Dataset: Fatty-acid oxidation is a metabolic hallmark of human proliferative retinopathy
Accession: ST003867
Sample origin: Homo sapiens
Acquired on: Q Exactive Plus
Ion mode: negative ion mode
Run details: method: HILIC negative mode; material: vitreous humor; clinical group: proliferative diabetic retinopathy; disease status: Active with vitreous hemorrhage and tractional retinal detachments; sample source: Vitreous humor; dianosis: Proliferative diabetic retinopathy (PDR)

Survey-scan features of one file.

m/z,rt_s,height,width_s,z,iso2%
146.966,21,4.9e6,2,-,-
86.000,21,3.4e6,1,-,-
76.970,21,1.9e6,1,-,-
212.075,21,1.3e8,151,-,-
76.970,21,2.8e6,2,-,-
94.981,22,3.6e6,41,-,-
90.986,22,2.2e6,2,-,-
213.078,23,1.3e7,149,-,-
76.970,23,2.9e6,2,-,-
123.012,23,2.7e6,3,-,-
214.071,23,5.7e6,148,-,-
90.986,23,2.1e6,4,-,-
156.013,23,1.8e6,29,1,-
76.970,25,2.4e6,2,-,-
175.043,26,3.6e7,8,-,-
285.047,30,1.8e6,50,-,-
168.963,30,2.2e6,23,-,-
175.043,31,3.6e7,15,-,-
76.970,31,2.5e6,3,-,-
76.970,41,2.4e6,7,-,-
76.970,43,2.2e6,1,-,-
90.986,44,1.8e6,2,-,-
175.043,45,3.7e7,11,-,-
186.974,45,1.2e7,53,-,-
172.958,45,9.2e6,58,-,-
154.947,45,3.6e6,55,-,-
90.986,45,1.9e6,1,1,-
168.963,47,2.2e6,13,-,-
76.970,51,2.7e6,17,-,-
90.986,52,2.0e6,6,-,-
175.043,56,3.6e7,2,-,-
200.989,58,3.8e6,50,-,-
123.012,58,2.7e6,15,-,-
168.963,58,2.2e6,14,-,-
90.986,58,2.0e6,3,-,-
90.986,59,1.8e6,3,-,-
207.070,62,1.8e7,63,1,1
94.981,62,3.1e6,1,-,-
76.970,62,2.4e6,4,-,-
175.043,62,4.9e7,27,1,1
193.054,63,6.0e6,54,-,-
176.043,63,2.4e6,62,1,-
451.329,63,2.5e6,9,1,-
285.182,65,5.0e6,10,1,-
367.265,65,3.3e6,10,1,4
94.981,65,2.8e6,4,-,-
76.970,66,1.8e6,2,-,-
129.019,68,2.5e6,1,-,-
89.024,68,1.9e6,1,-,-
89.024,69,2.2e6,2,-,-
225.161,70,2.2e7,11,1,1
151.051,70,2.5e6,6,1,-
247.170,70,2.3e6,11,1,-
177.040,70,1.8e6,33,-,-
89.024,70,2.3e6,2,-,-
89.024,71,2.7e6,2,-,-
90.986,72,2.1e6,4,-,-
145.014,73,3.0e6,7,-,-
123.012,73,2.3e6,4,-,-
90.986,74,2.3e6,2,-,-
94.981,75,5.4e6,14,-,-
151.051,75,2.6e6,5,-,-
101.024,75,1.8e6,2,-,-
150.056,75,5.2e7,10,1,-
89.024,75,3.0e6,2,-,-
76.970,75,4.0e6,8,-,-
145.014,75,2.9e6,6,1,-
90.986,75,2.6e6,2,-,-
75.009,75,1.8e6,2,1,-
205.035,77,6.2e6,13,-,-
76.970,77,3.8e6,2,-,-
90.986,77,2.7e6,3,-,-
99.009,77,2.5e6,13,-,-
171.052,77,2.0e6,12,-,-
101.024,78,2.9e6,4,-,-
165.077,78,2.4e6,5,-,-
76.970,79,3.9e6,2,-,-
129.061,79,1.3e7,11,1,-
129.019,79,9.1e6,13,-,-
89.024,79,3.5e6,1,1,-
207.087,79,1.8e6,14,-,-
108.996,79,1.5e7,17,-,-
90.986,79,2.8e6,1,-,-
123.012,79,2.6e6,13,-,-
101.024,80,3.8e6,2,-,-
76.970,80,4.1e6,2,-,-
90.986,80,2.8e6,4,-,-
89.024,80,3.7e6,1,-,-
75.009,81,2.5e6,8,-,-
147.030,81,1.9e6,2,-,-
101.024,81,4.1e6,3,-,-
245.078,82,3.8e6,14,1,-
76.970,82,3.8e6,2,-,-
113.055,83,2.6e6,2,-,-
112.052,83,5.7e7,13,1,-
89.024,83,3.7e6,5,-,-
101.024,83,4.3e6,2,-,-
113.055,84,2.3e6,4,1,-
163.061,84,6.6e7,18,1,-
165.077,84,3.7e6,12,1,-
121.051,84,2.0e6,7,1,-
113.024,85,1.7e6,9,1,-
129.019,86,2.5e6,4,-,-
223.028,86,6.6e6,20,-,-
121.051,87,1.8e6,2,-,-
199.038,87,1.8e6,18,-,-
89.024,88,2.7e6,2,-,-
327.130,90,1.5e7,13,-,-
209.067,90,2.4e6,14,1,-
223.082,90,2.9e7,17,1,1
328.133,91,2.2e6,13,-,-
101.024,92,3.1e6,1,-,-
89.024,92,3.1e6,1,-,-
147.030,92,3.1e6,14,-,-
89.024,94,4.0e6,3,-,-
111.020,95,1.7e6,1,-,-
101.024,96,3.2e6,2,-,-
71.014,97,1.9e6,1,-,-
101.024,98,3.0e6,2,-,-
71.014,98,2.4e6,1,-,-
89.024,99,6.3e6,2,-,-
113.024,99,3.9e6,9,1,-
151.061,99,9.4e6,15,1,-
94.981,101,1.8e6,6,-,-
89.024,101,8.6e6,4,-,-
243.062,102,8.1e6,9,-,-
108.996,102,4.5e6,13,-,-
111.020,102,3.7e6,9,-,-
113.024,104,5.8e6,4,-,-
101.024,104,3.4e6,4,-,-
89.024,105,1.4e7,6,-,-
111.020,106,1.7e6,2,-,-
71.014,106,4.4e6,2,-,-
119.035,106,3.8e6,2,-,-
113.024,106,7.8e6,2,-,-
101.024,106,4.6e6,2,-,-
71.014,108,5.5e6,3,-,-
131.035,109,2.4e6,2,-,-
71.014,109,7.1e6,2,-,-
89.024,110,2.3e7,2,-,-
170.119,110,1.6e7,16,-,-
181.072,110,1.5e7,17,-,-
85.030,111,2.4e6,2,-,-
87.009,111,1.8e6,1,-,-
113.024,113,1.7e7,6,-,-
87.009,113,2.2e6,2,-,-
89.024,113,3.3e7,4,-,-
71.014,114,1.1e7,5,-,-
87.009,114,2.5e6,1,-,-
101.024,115,1.6e7,6,-,-
131.035,115,4.9e6,6,-,-
89.024,115,3.9e7,2,-,-
350.182,115,7.7e6,8,1,-
131.035,117,5.6e6,2,-,-
108.996,117,2.1e6,3,-,-
101.024,118,1.9e7,3,-,-
71.014,118,1.4e7,4,-,-
87.009,118,3.3e6,4,-,-
89.024,118,4.5e7,3,-,-
95.014,119,2.5e6,2,-,-
87.009,120,3.6e6,2,1,-
89.024,120,5.2e7,3,1,1
113.024,120,3.1e7,12,1,1
101.024,120,2.3e7,4,-,-
131.035,120,7.1e6,5,-,-
149.046,120,4.6e6,15,1,1
179.056,120,9.7e7,14,-,-
143.035,120,1.5e7,16,-,-
401.076,120,5.6e6,11,-,-
71.014,121,1.7e7,3,1,-
95.014,121,2.7e6,2,-,-
71.014,121,1.7e7,2,-,-
161.046,122,2.1e7,16,-,-
359.120,122,6.2e6,15,-,-
239.077,122,5.6e6,14,1,-
383.065,122,4.7e6,11,-,-
119.035,122,2.6e7,16,-,-
180.060,122,6.4e6,16,-,-
85.029,122,5.4e6,14,-,-
131.035,123,6.6e6,4,1,-
87.009,123,3.6e6,4,-,-
215.033,124,1.9e7,23,-,-
367.106,124,7.3e6,16,1,-
217.030,124,5.9e6,23,-,-
101.024,124,2.0e7,2,-,-
366.109,124,1.8e6,17,-,-
87.009,125,2.9e6,4,-,-
71.014,125,1.3e7,2,-,-
85.029,127,3.0e6,3,-,-
113.024,128,1.2e7,1,-,-
131.035,130,2.0e6,2,-,-
153.031,131,1.7e6,10,1,-
243.062,132,2.0e7,10,1,-
175.043,136,3.0e7,7,-,-
108.996,140,4.5e6,34,-,-
89.024,140,2.3e6,1,-,-
175.043,140,3.4e7,9,-,-
186.974,140,9.8e6,37,-,-
200.989,140,2.0e6,39,-,-
89.024,141,2.5e6,2,-,-
89.024,144,1.9e6,1,-,-
94.981,145,3.2e6,14,-,-
94.981,146,3.0e6,4,-,-
89.024,146,2.1e6,3,-,-
88.040,146,2.1e6,1,-,-
88.040,147,3.0e6,2,-,-
146.082,148,3.0e6,7,1,-
212.089,148,2.8e6,9,-,-
130.087,149,1.0e8,9,1,-
131.091,149,7.0e6,9,1,-
310.151,149,4.0e6,8,1,-
342.159,149,2.0e6,8,-,-
89.024,150,2.0e6,2,-,-
88.040,150,4.2e6,3,-,-
179.056,150,3.0e7,11,1,-
239.077,150,9.9e6,11,1,-
89.024,150,2.2e6,2,-,-
94.981,151,3.2e6,2,-,-
94.981,152,2.9e6,3,-,-
88.040,152,5.1e6,4,-,-
130.062,153,2.5e6,6,-,-
94.981,153,3.2e6,1,-,-
89.024,155,2.2e6,1,-,-
89.024,157,2.2e6,5,-,-
154.947,158,3.5e6,35,-,-
94.981,158,3.4e6,9,-,-
172.958,158,1.3e7,34,-,-
175.043,159,3.6e7,12,-,-
248.973,162,1.1e7,165,-,-
197.068,162,3.0e6,6,-,-
89.024,162,2.1e6,4,-,-
285.047,162,1.8e6,37,1,8
117.075,163,4.4e6,2,-,-
116.072,164,9.4e7,6,1,-
342.159,164,2.1e6,6,1,3
108.996,164,2.9e6,6,-,-
94.981,164,2.5e6,8,-,-
175.043,164,4.0e7,4,-,-
328.144,164,3.1e6,6,1,-
198.075,165,5.5e6,6,1,-
176.043,165,2.1e6,50,-,-
176.047,167,2.7e6,48,-,-
117.075,167,2.0e6,1,-,-
108.996,169,1.7e6,1,-,-
113.022,170,1.7e6,3,-,-
102.056,171,2.5e6,3,1,-
114.056,171,6.5e6,6,-,-
102.056,171,2.8e6,2,-,-
116.072,173,2.3e6,3,-,-
207.070,173,1.6e7,101,1,4
193.054,173,7.5e6,99,-,-
196.059,173,2.5e6,7,1,-
250.145,174,1.9e6,3,1,-
285.101,174,2.5e6,79,-,-
99.006,174,2.2e6,7,-,-
114.056,175,3.9e6,3,-,-
113.022,177,2.8e6,9,-,-
141.011,177,2.0e6,6,-,-
148.044,179,8.5e6,5,1,5
230.047,180,6.0e6,5,1,4
99.006,181,2.2e6,3,-,-
141.011,181,2.5e6,5,-,-
141.011,182,2.8e6,4,-,-
88.040,182,3.2e6,2,-,-
99.006,183,2.4e6,31,-,-
164.072,184,2.1e7,5,1,-
246.075,184,9.2e6,5,1,-
283.264,186,2.1e6,6,1,-
187.007,187,1.1e8,4,1,4
88.040,187,1.2e7,5,-,-
170.044,187,1.1e7,7,1,-
141.012,187,2.7e6,6,-,-
141.012,189,3.2e6,6,-,-
88.040,189,9.5e6,1,-,-
307.098,189,9.5e6,4,1,-
172.991,189,1.8e7,4,1,4
255.233,189,3.0e6,7,1,-
127.001,190,6.8e6,21,-,-
141.012,190,3.1e6,3,-,-
127.001,192,7.5e6,12,-,-
141.011,192,3.7e6,6,1,-
142.020,193,2.1e7,59,-,-
141.022,193,3.2e6,25,-,-
309.113,195,2.9e6,5,1,-
161.987,195,2.0e6,1,-,-
129.056,195,3.7e6,1,-,-
306.027,196,4.2e6,50,-,-
470.033,196,2.3e6,33,-,-
211.059,197,2.8e6,6,-,-
161.987,197,5.4e6,5,-,-
141.011,197,3.7e6,7,-,-
203.083,197,2.3e6,6,-,-
129.056,198,6.5e6,5,-,-
224.023,198,2.9e6,52,-,-
223.020,199,4.2e7,52,-,-
113.022,200,2.1e6,1,-,-
141.017,200,4.8e8,59,1,1
263.012,200,2.8e6,59,-,-
115.040,200,2.6e6,7,1,-
305.023,200,4.8e7,51,-,-
387.026,200,3.4e7,46,1,-
469.029,200,1.7e7,43,-,-
551.032,200,1.0e7,23,-,-
633.038,200,5.0e6,22,-,-
427.019,200,2.9e6,54,-,-
715.042,200,2.0e6,22,-,-
509.022,200,1.8e6,30,-,-
345.016,201,4.2e6,56,-,-
113.022,203,2.7e6,4,1,-
129.056,203,2.1e6,2,-,-
141.024,203,2.5e6,17,-,-
141.012,204,3.5e6,9,-,-
141.012,205,3.4e6,4,-,-
145.062,205,2.5e6,1,-,-
118.051,206,2.1e6,1,-,-
230.013,208,1.1e7,10,1,4
127.051,209,2.5e6,1,-,-
127.001,210,5.7e6,1,-,-
145.062,211,5.1e7,6,1,-
227.065,211,2.6e7,6,1,1
200.054,211,8.2e6,6,1,1
127.001,211,6.9e6,2,-,-
127.051,211,3.6e6,3,1,-
473.074,211,2.7e6,6,1,-
118.051,211,1.2e7,6,1,-
309.068,211,5.8e6,6,1,-
391.071,211,4.0e6,6,1,-
127.001,213,6.9e6,3,-,-
117.056,213,3.9e6,2,1,-
113.022,214,3.1e6,2,-,-
99.006,215,2.4e6,6,-,-
124.007,215,4.9e6,3,-,-
117.056,215,4.5e6,3,-,-
141.011,215,3.3e6,6,-,-
180.067,215,3.8e6,6,1,-
127.001,217,7.1e6,19,-,-
141.012,218,3.1e6,5,-,-
103.040,218,1.7e6,3,-,-
141.011,220,3.2e6,6,-,-
103.040,221,3.5e6,2,-,-
181.010,221,2.1e6,64,-,-
113.022,222,2.4e6,2,-,-
141.012,224,2.9e6,5,-,-
103.040,225,9.9e6,5,-,-
173.104,226,4.0e6,8,1,-
141.011,226,2.9e6,6,-,-
255.107,226,2.0e6,8,1,-
89.024,226,2.0e6,3,-,-
131.046,227,2.3e6,2,-,-
175.043,228,2.4e7,20,-,-
511.328,228,1.9e6,37,1,-
141.012,228,3.2e6,2,-,-
131.046,228,2.8e6,2,-,-
113.022,228,2.3e6,8,-,-
407.281,228,2.0e6,46,-,-
185.043,229,7.2e6,12,-,-
154.062,229,6.7e6,5,1,-
103.040,230,1.7e7,12,1,-
89.024,230,2.5e7,2,-,-
263.104,230,1.9e6,5,1,-
80.917,232,2.2e6,1,-,-
99.006,232,2.0e6,5,-,-
89.024,232,5.9e7,1,-,-
104.035,232,6.7e6,2,1,-
186.038,232,4.4e6,4,1,-
78.919,232,2.0e6,3,-,-
116.972,232,2.6e6,1,-,-
89.024,232,7.8e7,2,-,-
80.917,233,2.5e6,2,-,-
78.919,233,2.2e6,1,-,-
104.035,233,6.1e6,3,-,-
216.049,233,2.2e6,4,1,-
335.034,233,3.4e6,5,1,-
417.037,233,2.5e6,4,1,-
89.024,234,1.4e8,2,-,-
171.028,234,4.7e7,7,1,1
253.031,234,3.8e6,6,1,-
215.054,235,8.9e6,3,1,1
201.038,235,9.3e7,2,1,1
541.338,235,2.8e6,3,1,-
315.112,235,2.2e6,2,1,-
515.323,235,1.9e6,3,1,-
313.052,235,1.8e6,1,1,-
90.028,235,7.7e6,1,-,-
301.096,235,3.8e6,2,1,-
118.970,236,4.7e6,6,-,-
148.980,236,5.1e6,2,-,-
78.919,237,2.0e6,2,-,-
89.024,237,4.0e8,1,-,-
80.917,237,2.2e6,2,-,-
160.062,237,8.7e6,2,1,-
151.007,237,4.0e6,1,1,-
92.928,238,3.4e7,2,-,-
218.103,238,8.1e6,3,1,3
148.980,238,6.9e6,4,1,-
178.051,238,3.1e6,3,1,-
89.024,238,4.7e8,2,1,1
146.983,238,2.1e7,6,-,-
187.042,238,1.3e7,4,1,1
186.046,238,3.2e6,4,1,29
